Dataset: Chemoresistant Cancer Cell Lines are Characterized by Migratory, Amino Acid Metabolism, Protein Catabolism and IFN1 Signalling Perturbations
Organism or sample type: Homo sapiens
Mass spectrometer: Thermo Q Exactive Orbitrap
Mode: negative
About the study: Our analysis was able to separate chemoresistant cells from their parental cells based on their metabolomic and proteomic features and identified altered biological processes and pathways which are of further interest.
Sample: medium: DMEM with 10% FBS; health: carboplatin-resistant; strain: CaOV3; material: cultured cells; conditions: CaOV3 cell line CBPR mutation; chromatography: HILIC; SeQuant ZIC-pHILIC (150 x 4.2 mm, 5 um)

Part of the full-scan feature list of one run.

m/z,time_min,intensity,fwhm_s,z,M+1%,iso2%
591.5673,15.51,8.9e5,9,-,-,-
429.7153,15.51,8.5e5,16,-,-,-
646.5875,15.51,8.4e5,8,-,-,-
604.5838,15.51,7.9e5,11,-,-,-
818.4456,15.51,7.3e5,9,-,-,-
673.5279,15.51,6.8e5,10,-,-,-
438.6973,15.51,6.0e5,8,-,-,-
651.5220,15.51,6.0e5,10,-,-,-
125.0009,15.52,4.4e6,14,-,-,-
588.6339,15.52,1.8e6,16,-,-,-
592.6277,15.52,1.7e6,15,-,-,-
457.6961,15.52,1.6e6,13,-,-,-
460.6950,15.52,1.3e6,13,-,-,-
375.7635,15.52,1.1e6,18,-,-,-
218.8777,15.52,7.9e5,16,-,-,-
497.6519,15.52,6.8e5,8,-,-,-
541.6533,15.52,6.5e5,5,-,-,-
577.6125,15.52,5.9e5,10,-,-,-
176.9101,15.54,3.6e6,18,-,-,-
272.8423,15.54,2.6e6,17,-,-,-
608.5974,15.54,2.5e6,15,-,-,-
552.6348,15.54,2.5e6,16,-,-,-
459.6927,15.54,2.1e6,15,-,-,-
610.5954,15.54,1.7e6,14,-,-,-
126.9980,15.54,1.6e6,14,-,-,-
129.0555,15.54,1.0e6,11,-,-,-
658.5983,15.54,9.7e5,17,-,-,-
527.6330,15.54,9.1e5,12,-,-,-
514.6820,15.54,6.2e5,6,-,-,-
490.6825,15.55,4.9e6,16,-,-,-
550.6380,15.55,4.0e6,16,-,-,-
532.6716,15.55,2.9e6,18,-,-,-
234.8687,15.55,2.9e6,16,-,-,-
396.8428,15.55,2.8e6,16,-,-,-
530.6738,15.55,2.7e6,17,-,-,-
270.8452,15.55,2.3e6,17,-,-,-
534.6693,15.55,2.0e6,18,-,-,-
274.8393,15.55,1.6e6,10,-,-,-
476.7125,15.55,1.3e6,21,-,-,-
424.7391,15.55,1.3e6,5,-,-,-
648.5871,15.55,1.2e6,15,-,-,-
148.9797,15.55,1.1e6,14,-,-,-
512.6742,15.55,1.0e6,15,-,-,-
574.6651,15.55,9.4e5,18,-,-,-
632.6221,15.55,8.1e5,16,-,-,-
397.7689,15.55,7.9e5,7,-,-,-
513.6776,15.55,7.7e5,9,-,-,-
196.8700,15.55,7.5e5,18,-,-,-
204.9412,15.55,7.2e5,11,-,-,-
92.9381,15.55,5.8e5,10,-,-,-
578.6185,15.55,5.7e5,5,-,-,-
254.8287,15.57,3.5e6,18,-,-,-
336.8397,15.57,3.5e6,11,-,-,-
146.9829,15.57,3.5e6,15,-,-,-
236.8657,15.57,2.8e6,17,-,-,-
600.6418,15.57,1.6e6,9,-,-,-
398.8399,15.57,1.5e6,12,-,-,-
656.6023,15.57,1.5e6,18,-,-,-
636.6369,15.57,1.1e6,8,-,-,-
594.6487,15.57,1.1e6,21,-,-,-
238.8631,15.57,1.0e6,13,-,-,-
634.6220,15.57,1.0e6,16,-,-,-
455.7266,15.57,1.0e6,7,-,-,-
481.6977,15.57,1.0e6,5,-,-,-
487.7027,15.57,9.6e5,5,-,-,-
456.7252,15.57,9.3e5,8,-,-,-
369.7885,15.57,8.2e5,9,-,-,-
338.8367,15.57,8.1e5,12,-,-,-
640.6345,15.57,7.6e5,4,-,-,-
475.7198,15.57,5.9e5,5,-,-,-
538.6881,15.58,4.1e6,8,-,-,-
598.6440,15.58,2.7e6,7,-,-,-
596.6465,15.58,2.7e6,9,-,-,-
536.6920,15.58,1.8e6,10,-,-,-
237.1259,15.58,1.4e6,15,-,-,-
399.7661,15.58,1.2e6,6,-,-,-
506.6987,15.58,1.1e6,7,-,-,-
702.6120,15.58,1.0e6,4,-,-,-
398.7672,15.58,9.9e5,7,-,-,-
515.6842,15.58,9.7e5,7,-,-,-
477.7201,15.58,9.2e5,5,-,-,-
186.9752,15.58,9.0e5,8,-,-,-
486.7047,15.58,8.7e5,6,-,-,-
419.7629,15.58,8.4e5,6,-,-,-
294.8241,15.58,6.8e5,5,-,-,-
600.6879,15.58,6.0e5,5,-,-,-
540.6847,15.60,3.1e6,8,-,-,-
578.6790,15.60,2.2e6,6,-,-,-
644.6513,15.60,1.5e6,6,-,-,-
447.7432,15.60,1.3e6,6,-,-,-
428.7444,15.60,1.3e6,5,-,-,-
646.6478,15.60,1.1e6,7,-,-,-
518.7256,15.60,1.1e6,8,-,-,-
389.7847,15.60,9.6e5,5,-,-,-
448.7418,15.60,9.4e5,5,-,-,-
262.8418,15.60,8.2e5,11,-,-,-
417.7650,15.60,8.2e5,6,-,-,-
642.6544,15.60,7.8e5,7,-,-,-
441.7669,15.60,7.7e5,5,-,-,-
582.6768,15.60,7.3e5,6,-,-,-
